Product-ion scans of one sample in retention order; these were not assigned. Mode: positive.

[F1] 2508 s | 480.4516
396.3648 6
421.3927 15
422.7107 13
434.2657 24
435.3892 100
444.2895 7
445.2641 11
452.4161 8
461.7844 8
462.5331 91
463.4270 66
464.5449 5
471.3948 7
472.1671 10

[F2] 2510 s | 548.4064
376.4406 4
394.4144 35
395.3721 3
474.5040 1
505.4039 3
530.4005 100
531.3969 13

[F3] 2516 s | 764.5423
184.1979 7
437.3383 10
463.4733 12
579.6760 33
623.6516 100
662.6533 10
679.0110 7
703.8317 6
705.1662 10
705.9235 8
735.0788 17
746.6235 30
747.5089 20
764.5480 51

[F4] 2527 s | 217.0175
111.0685 7
129.1629 3
129.9985 6
147.0700 3
154.9707 75
157.0394 56
158.1444 4
158.9201 8
160.9666 7
163.1280 2
173.1427 59
181.0788 2
189.1064 7
199.0654 100

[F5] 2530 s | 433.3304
83.0821 3
85.0567 38
99.0744 17
127.0197 70
141.0428 82
148.9507 7
167.0546 2
273.9792 3
275.0938 74
287.1290 2
289.0831 100
293.1708 30
307.1785 30
415.4100 2

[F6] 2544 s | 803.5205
109.8520 6
184.0730 74
185.0780 7
206.8270 6
213.0701 7
285.8429 5
293.2237 12
311.2350 18
339.2887 100
341.7839 7
385.2709 20
452.4134 6
564.4918 6
645.3832 5

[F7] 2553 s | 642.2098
223.0566 33
328.3407 21
355.0199 31
371.1248 99
445.2325 40
557.1175 11
576.9702 12
581.9514 12
593.1603 100
600.1037 11
607.1669 48
624.0620 17
625.2131 12
625.8807 11

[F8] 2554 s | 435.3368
127.0197 51
128.0589 43
141.0374 62
142.1223 61
171.1222 31
276.1533 100
277.2506 86
289.1084 32
290.1964 96
291.2397 67
295.2247 28
323.0472 31
417.4112 79
418.4561 35

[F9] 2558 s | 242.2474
101.0977 7
128.1375 9
135.0725 7
142.0935 7
168.0804 10
182.0636 20
187.1901 19
197.2346 11
201.0824 13
204.9976 9
207.1911 23
224.1779 97
225.1586 100
226.2198 9

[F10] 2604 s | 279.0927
109.0988 4
120.9918 5
123.1347 3
149.0616 22
165.0922 7
167.1007 15
179.1666 4
205.0661 100
219.0629 3
223.2239 5
244.2422 8
251.1554 6
261.1881 48
262.2390 12

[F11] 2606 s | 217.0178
104.0962 3
107.0963 5
111.0925 21
115.0291 6
128.9659 9
155.0500 60
157.0392 66
158.1210 15
160.9869 7
173.0477 100
175.0629 5
189.1972 6
199.1026 67
200.0940 4

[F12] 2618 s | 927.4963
269.1958 1
286.9586 100
287.8730 3
599.4326 2
663.6080 11
664.6970 1
667.6337 1
671.4422 4
685.6938 1
842.6295 8
867.7941 2
869.1454 1
909.0347 1
909.7156 4

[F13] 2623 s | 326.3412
174.8996 5
195.0413 6
198.1552 6
250.9900 100
252.1895 7
266.0721 22
267.0868 17
269.1273 6
284.2504 13
298.2930 7
308.1955 43
309.1724 26
310.0381 6
318.2094 13

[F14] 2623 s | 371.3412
111.0436 1
116.9677 4
128.9532 1
195.0357 30
196.0400 2
244.9573 1
268.9490 2
285.0087 1
295.0007 1
310.9963 3
329.0074 2
353.0417 1
355.0730 1
371.3411 100

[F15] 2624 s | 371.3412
129.0374 16
147.0256 20
195.0245 15
241.1802 21
259.2923 73
283.2956 26
287.1182 10
311.2135 11
313.3246 18
329.0229 86
353.3464 65
354.2437 12
355.2579 100
356.2068 27

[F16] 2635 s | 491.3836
154.9732 6
407.2639 4
430.7764 6
431.4901 11
433.4954 6
435.2194 5
445.5351 5
446.4049 18
447.2580 4
455.5317 8
473.5179 44
474.4330 13
483.4761 6
491.3777 100

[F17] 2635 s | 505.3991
109.1125 83
158.1601 92
205.1718 92
271.8820 82
273.9131 82
309.2777 100
329.2837 92
337.8094 73
447.8365 87

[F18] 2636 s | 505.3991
207.0308 18
304.9885 23
387.3704 17
407.3092 48
421.1441 34
431.3025 17
443.5358 20
445.4025 47
446.0685 18
447.3755 25
460.3256 19
469.4729 16
488.4916 100
496.8234 38

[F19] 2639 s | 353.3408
111.0633 6
123.0802 8
165.1048 7
185.1521 5
191.1454 5
265.3123 6
283.2180 22
285.3447 90
293.2558 9
299.3186 7
307.1687 5
311.2040 13
335.4026 41
336.3728 100

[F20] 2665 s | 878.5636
286.9081 100
463.2292 4
577.5911 4
599.5128 6
621.9930 4
786.6970 4
794.6100 4
805.5734 5
817.6161 5
818.6927 10
819.8561 5
853.6586 7
860.6967 6
861.8691 8

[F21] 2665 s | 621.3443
149.0354 10
161.0960 23
173.0364 19
223.0522 19
225.0674 69
229.0988 60
239.0831 68
271.2058 13
279.1137 10
281.1304 14
337.1926 18
415.1795 97
433.1532 15
621.3486 100

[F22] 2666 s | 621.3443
173.1008 8
225.0249 27
229.0449 12
239.0512 20
271.1396 12
335.2600 20
337.2052 15
415.1965 100
416.2923 20
509.2994 18
563.4059 12
565.3469 85
566.4429 11
603.7457 12

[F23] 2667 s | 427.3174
111.0208 6
129.0381 16
185.1918 10
203.1100 7
269.1176 100
287.1871 19
297.3359 11
315.2642 36
355.3227 6
369.3504 8
371.3455 9
392.3512 6
409.3631 54
410.3369 13

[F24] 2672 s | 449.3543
85.1193 29
99.0831 11
100.0728 10
141.0417 46
142.1369 47
143.1176 11
289.2832 20
290.2169 32
291.2272 46
307.2980 24
308.1802 83
309.2185 100
431.4621 67
432.3755 13

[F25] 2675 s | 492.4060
409.4688 1
433.4772 3
435.3658 2
437.2983 2
446.8614 3
447.7611 22
448.4086 100
449.3193 1
475.5590 15
476.5475 3

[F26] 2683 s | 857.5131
265.0969 1
282.9930 100
283.7890 2
575.5885 32
595.4475 2
597.5602 70
601.4882 2
615.6307 6
769.5578 1
770.6823 2
773.6252 1
797.7188 1
839.8798 4
840.6966 4

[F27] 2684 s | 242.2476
125.0529 12
169.1389 14
173.1348 11
183.0219 36
183.9779 24
196.1162 21
199.1733 8
201.1358 9
206.1785 9
207.1251 13
214.1336 12
224.1481 100
225.1254 70
226.1886 11

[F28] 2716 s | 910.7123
283.0316 27
284.0761 20
605.5179 14
647.7193 10
648.6360 53
649.7472 58
650.6167 100
651.6438 17
790.3737 10
837.5235 17
850.6097 18
854.7714 11
880.5580 11
901.8749 13

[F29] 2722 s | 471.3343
171.0051 2
172.0084 1
189.0162 1
329.1716 7
330.1752 16
331.1779 7
471.3340 100

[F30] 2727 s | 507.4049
90.9871 86
92.0381 88
96.8836 85
123.1160 100
128.1476 75
131.8425 91
257.1535 80
399.0587 93

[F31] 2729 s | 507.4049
249.1990 4
253.1216 9
409.3825 6
433.4637 9
435.4155 10
447.4697 12
449.3217 8
451.3227 10
471.5222 9
475.5081 6
477.3087 5
479.5256 9
489.4871 100
490.5945 34

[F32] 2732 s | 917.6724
469.3458 52
470.3553 100
471.3375 54
899.6986 2

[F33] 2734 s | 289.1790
105.0642 13
106.0675 20
163.1364 10
177.1251 13
187.0402 13
207.0958 23
219.2414 11
227.0298 26
228.2035 20
229.0543 9
247.1958 16
248.0291 15
254.2455 13
271.0993 100

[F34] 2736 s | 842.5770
262.2469 65
449.2911 14
463.1816 14
487.3300 12
500.5450 100
502.5624 32
518.5589 92
604.9019 14
657.6588 18
662.5354 15
680.6643 56
784.4879 13
822.4932 17
824.7645 17

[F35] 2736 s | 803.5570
184.0732 13
219.1741 100
220.1774 77
221.1806 19
270.2212 1
285.8703 1
489.0063 1
513.3236 1
659.7738 1

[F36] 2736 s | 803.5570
203.0554 7
204.0559 5
219.0620 100
220.0481 85
221.0415 20
561.1842 2
562.2814 3
674.4239 2
728.6302 2
729.6526 5
730.5018 11
784.6482 2
785.3957 9
786.4116 64

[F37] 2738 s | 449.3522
90.9877 5
118.0208 5
127.9624 5
149.0230 100
150.0266 73
151.0280 32
155.1548 5
162.8894 5
201.9565 7
228.1798 6
297.8091 5
440.3719 5

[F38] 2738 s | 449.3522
85.0304 36
86.0431 18
99.0374 30
100.0299 17
141.0147 100
142.0215 83
143.0300 21
289.1353 42
290.1270 85
291.1139 87
307.2236 11
308.1581 48
309.1732 62
431.4324 10

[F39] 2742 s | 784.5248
120.9664 7
163.1116 8
184.0732 100
203.1429 21
204.1473 6
219.1742 68
220.1777 28
260.1642 13
261.1684 6
326.2787 5
340.2915 6
346.1750 9
347.1790 11
437.3387 11

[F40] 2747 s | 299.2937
95.0852 43
97.1009 40
103.0751 100
107.0854 19
109.1012 25
117.0907 35
121.1009 27
125.0960 22
135.1169 32
139.1114 24
149.1327 25
173.1533 22
215.1998 19
299.2920 67

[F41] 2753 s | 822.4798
458.4050 20
459.3061 43
460.3381 41
483.3209 60
484.3448 75
518.4594 21
604.5219 100
623.7002 51
637.6389 27
682.1859 21
763.6924 32
766.5331 73
804.6146 59
805.6768 19

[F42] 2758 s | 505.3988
205.1911 2
256.2339 1
291.2657 1
295.2917 3
417.1087 1
421.4304 3
425.5121 1
445.1924 1
460.3924 2
470.4490 2
487.4635 13
488.4053 4
489.1164 1
505.3967 100

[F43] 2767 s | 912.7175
632.4174 47
650.3507 20
651.6732 19
652.6611 100
792.5529 37
825.6641 12
827.6289 27
852.4755 22
853.7250 11
854.5599 18
869.4298 13
891.3769 12
894.8229 28
897.1779 12

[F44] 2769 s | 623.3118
137.1217 2
167.1753 2
249.2256 3
267.2131 60
322.0190 41
511.2327 2
535.6617 1
565.7802 2
567.4354 15
603.9573 3
604.8237 14
605.7376 33
606.3480 100
616.5306 1

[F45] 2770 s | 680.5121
124.9995 1
184.0731 100
185.0768 29
186.0775 13
680.5114 2

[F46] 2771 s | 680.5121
184.0164 100
185.0058 35
186.0179 16
662.5891 2
663.5464 1

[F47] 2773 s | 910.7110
649.6906 31
650.6978 100
651.7138 42
662.1564 16
692.5054 19
700.6533 21
701.5590 23
792.6265 28
809.7875 25
825.0264 15
825.7382 25
850.4144 21
893.0400 27
893.8378 18

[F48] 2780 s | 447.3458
85.0120 17
99.1176 14
141.0264 73
148.9926 3
289.0836 100
307.1708 22

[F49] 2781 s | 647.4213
479.2345 6
535.2966 54
591.3586 100
647.4214 85

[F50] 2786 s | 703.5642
183.9977 100
184.9973 29
185.9750 14
643.6626 1
644.6097 4
685.6102 16

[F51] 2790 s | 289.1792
105.9768 26
107.1321 8
177.1583 12
228.0321 9
229.1271 23
234.1774 7
244.2436 8
247.1110 6
253.1508 11
269.0885 7
271.2068 30
273.2027 17
283.3127 12
289.1777 100

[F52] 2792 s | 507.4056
109.1003 9
111.1170 8
122.8515 6
164.1081 14
166.0118 7
169.0515 8
243.0165 9
368.0403 8
381.1543 7
409.2750 7
453.7841 7
489.4771 100
490.4904 27

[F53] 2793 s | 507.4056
225.0817 2
253.0798 2
326.3824 2
409.3528 4
431.3911 2
447.4104 3
448.4308 3
450.1895 2
472.5060 4
477.5652 2
489.5233 100
490.5557 26
491.5151 2
498.7642 2

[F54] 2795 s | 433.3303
85.0188 24
127.0418 39
141.0885 39
148.9681 48
275.0811 100
289.1049 76
293.2358 21
307.2120 19
320.8793 22
322.9561 18
377.3521 4
398.4524 4
415.3954 32
416.4361 23

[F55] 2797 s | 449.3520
85.0491 22
86.0268 11
99.0405 20
100.1155 11
141.0713 69
142.0632 55
143.0528 15
289.1842 36
290.1846 88
291.1524 100
307.1769 3
308.2253 13
309.1952 20
431.4270 6

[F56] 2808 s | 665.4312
146.9817 22
149.0598 6
439.2073 7
439.8973 4
479.2333 11
497.2410 26
519.5021 4
535.2957 39
540.4745 6
541.4774 100
544.0867 5
553.3049 16
591.3580 60
647.4216 85

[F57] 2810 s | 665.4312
541.5894 10
553.3366 2
591.3778 8
609.3779 31
647.4907 100

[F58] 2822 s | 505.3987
227.1288 7
252.1429 8
275.3162 12
322.3269 9
348.1328 8
361.2155 10
363.2889 8
373.1666 7
404.2670 12
435.5211 7
461.5514 13
487.4464 100
488.4774 16
497.0860 18

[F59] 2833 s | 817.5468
100.0243 1
101.9771 1
108.8687 1
163.1115 4
184.0732 13
198.9742 14
203.1425 1
219.1740 100
308.1218 3
492.0780 1
537.2535 1
591.3159 1
591.7939 1
743.2524 1

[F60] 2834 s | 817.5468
198.9306 5
203.1390 6
219.0814 88
282.9620 3
470.2503 4
526.2401 21
537.3448 3
576.1361 22
632.3867 23
688.4008 41
743.4019 23
744.4600 100
800.7037 3
817.5485 53

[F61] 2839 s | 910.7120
283.0645 36
285.1668 9
628.6140 41
648.5891 24
649.5434 47
650.6105 100
651.5568 20
726.8602 13
787.8497 6
823.2138 6
850.5735 8
892.8759 16
893.7895 7
910.7242 33

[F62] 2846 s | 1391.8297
492.4650 28
512.1907 31
643.1133 59
690.2357 32
740.6603 31
772.4130 21
819.5432 30
821.8368 26
852.6191 47
1001.6541 30
1035.7633 30
1206.1776 39
1254.7944 57
1373.8271 100

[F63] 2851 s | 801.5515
146.9816 15
172.7991 2
184.0731 30
219.1740 100
250.1167 2
331.6688 2
342.3068 3
353.9555 2
432.7621 2
501.7573 2
596.4753 6
617.4451 4
618.4572 35
742.4502 4

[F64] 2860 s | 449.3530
117.0006 2
123.1175 3
149.0232 32
150.0265 24
151.0276 9
175.1755 1
185.1516 1
230.1365 2
335.7378 2
337.2369 4
418.0956 2
449.3593 100

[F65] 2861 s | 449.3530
85.0179 21
86.0716 9
99.0556 16
100.0189 10
141.0332 67
142.0330 53
143.0539 14
149.9584 8
289.1468 36
290.1495 97
291.1314 100
308.1761 12
309.1734 16
431.4533 14

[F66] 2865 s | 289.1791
105.0007 33
121.0316 13
139.0847 13
144.9239 13
164.1576 12
177.1146 25
179.1783 30
191.2159 12
230.1190 14
242.2220 14
254.1315 16
271.1489 100
272.2537 60
273.2742 22

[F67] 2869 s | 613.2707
203.0810 2
221.1835 2
239.1357 35
269.2477 3
327.2548 58
339.3573 1
339.9677 19
343.2477 2
381.3164 1
594.4289 4
596.1240 100

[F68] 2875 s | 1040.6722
518.7551 4
536.5632 38
537.3844 7
554.6095 5
698.6655 3
820.7556 4
860.6810 27
878.7117 6
959.0779 5
993.7035 4
1004.6193 3
1022.7968 100
1023.7142 8
1031.6646 5

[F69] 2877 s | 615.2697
129.0001 2
239.1745 23
241.2759 12
269.0815 2
327.2843 32
328.3212 34
329.3649 6
340.0315 4
341.0516 7
342.0340 10
596.9594 10
598.1329 100
598.7961 5
607.3832 3

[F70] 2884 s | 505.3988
235.1971 12
307.1914 12
413.4643 13
419.3600 14
428.3474 11
431.2990 12
445.3390 28
447.4210 13
448.4712 11
460.3820 19
469.6925 13
477.4891 21
487.5833 100
488.5529 35

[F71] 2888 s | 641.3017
325.2869 12
353.3636 14
370.4416 12
469.4399 16
495.8894 11
516.5625 15
517.5246 69
549.0116 10
567.9926 12
582.7289 13
583.5328 26
585.6774 57
623.3385 100
624.4922 70

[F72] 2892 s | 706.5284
184.0305 100
185.0127 30
185.9794 11
688.6967 4

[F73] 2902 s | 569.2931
345.0437 10
401.1062 55
457.1685 100
513.2305 3

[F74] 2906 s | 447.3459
85.1203 14
99.0197 12
141.0272 53
148.9140 10
287.3179 2
289.0435 100
307.1399 20
429.3641 1

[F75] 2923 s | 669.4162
181.1357 19
295.3271 34
351.0144 15
537.7024 26
545.5542 22
571.8484 30
593.5947 17
609.2961 31
610.4463 20
611.5313 100
623.7449 14
625.7614 32
651.4212 88
652.3728 63

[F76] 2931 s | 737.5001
184.0720 75
257.2543 11
481.3636 17
483.5401 11
591.7330 11
595.8030 18
596.5319 100
639.6121 22
676.4897 12
678.6766 19
679.6895 45
683.5384 17
719.6237 72
720.5239 25

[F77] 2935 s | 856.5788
183.9816 100
184.9959 14
471.6630 8
515.6045 8
527.4362 7
536.8040 14
577.6442 13
578.4935 19
657.8080 10
738.3513 7
769.5528 31
812.8398 10
813.9485 7
838.8060 21

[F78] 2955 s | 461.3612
83.0444 5
85.0266 27
99.0461 30
112.9977 7
141.0327 63
148.9421 8
155.0354 59
166.9976 2
287.2422 2
289.0986 100
303.0856 82
307.1667 30
321.1207 21

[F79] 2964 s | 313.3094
95.0851 42
97.1008 53
103.0751 100
107.0853 21
109.1007 29
117.0907 41
121.1009 34
125.0959 25
131.1064 20
135.1166 38
139.1115 32
149.1322 30
163.1477 22
313.3066 99

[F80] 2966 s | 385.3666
180.9632 2
249.3070 1
273.2996 2
282.2533 1
283.3374 1
324.3835 1
325.3800 3
329.3506 1
343.3710 1
349.3740 2
350.3864 1
367.4019 49
368.3638 3
385.3638 100

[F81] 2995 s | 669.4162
171.9327 5
200.1857 5
310.3407 5
333.3118 5
387.0898 5
411.1354 5
443.1795 16
499.2386 100
514.9359 5
516.5469 5
555.0125 5
555.3036 22

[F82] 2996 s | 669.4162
295.1701 4
311.3098 6
340.0538 6
489.5460 6
519.4282 4
538.6597 4
606.5940 7
609.4843 4
611.4207 100
613.4936 8
624.5257 12
634.6299 6
650.5886 4
651.6378 51

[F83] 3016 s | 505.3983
267.3054 5
282.3269 6
393.3793 4
429.4607 4
445.4380 7
446.4408 4
447.4130 6
459.8585 4
460.5112 6
469.4627 9
486.8138 12
487.5573 100
496.1297 7
497.2579 11

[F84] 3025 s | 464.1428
90.9157 6
116.9647 6
147.0668 9
149.0443 23
151.0409 7
154.1980 6
225.0369 7
284.0527 6
341.0187 10
342.0172 15
343.0147 100
359.0303 13
361.0250 75
431.0867 39

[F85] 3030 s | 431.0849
318.9671 2
320.9039 3
340.9935 15
342.0229 14
343.0162 100
344.0015 3
359.0080 2
360.2388 3
360.9742 11
413.3156 2

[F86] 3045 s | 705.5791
104.1068 1
124.9998 4
184.0733 100
185.0768 27
186.0776 12

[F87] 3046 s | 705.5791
184.0405 100
184.9786 24
185.9786 5
686.6072 11
687.6287 6

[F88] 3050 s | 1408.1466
367.1439 2
685.6635 2
686.6569 3
703.7407 87
704.6380 100
705.5931 18
717.6539 4
718.6580 4
807.7499 1
886.7424 54
887.7064 74
888.6764 17

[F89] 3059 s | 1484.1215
702.7849 2
703.6452 41
704.6510 37
779.6242 2
780.6732 61
781.6624 63
794.7095 7
795.6963 7
883.8566 4
884.6935 2
963.6788 75
964.7225 100
965.4695 3
1425.2067 1

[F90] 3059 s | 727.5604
146.9816 9
522.5139 2
542.4900 10
543.4937 26
544.4962 74
667.4849 19
668.4885 100
727.5627 23

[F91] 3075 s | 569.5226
295.2574 10
310.2569 6
353.2817 8
429.2958 8
430.2654 5
475.4889 5
481.4021 10
509.3537 11
511.4825 22
513.7230 7
524.5914 9
534.4752 14
551.4582 100
552.5738 26

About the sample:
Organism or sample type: Homo sapiens
MS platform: LTQ Orbitrap Velos
Preparation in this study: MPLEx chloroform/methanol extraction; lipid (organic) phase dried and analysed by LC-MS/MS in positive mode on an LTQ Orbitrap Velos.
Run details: time: 12 hours; material: Calu-3 2B4 cells; treatment: MERS-CoV delta35 mutant infection; method: lipidomics, positive mode
Data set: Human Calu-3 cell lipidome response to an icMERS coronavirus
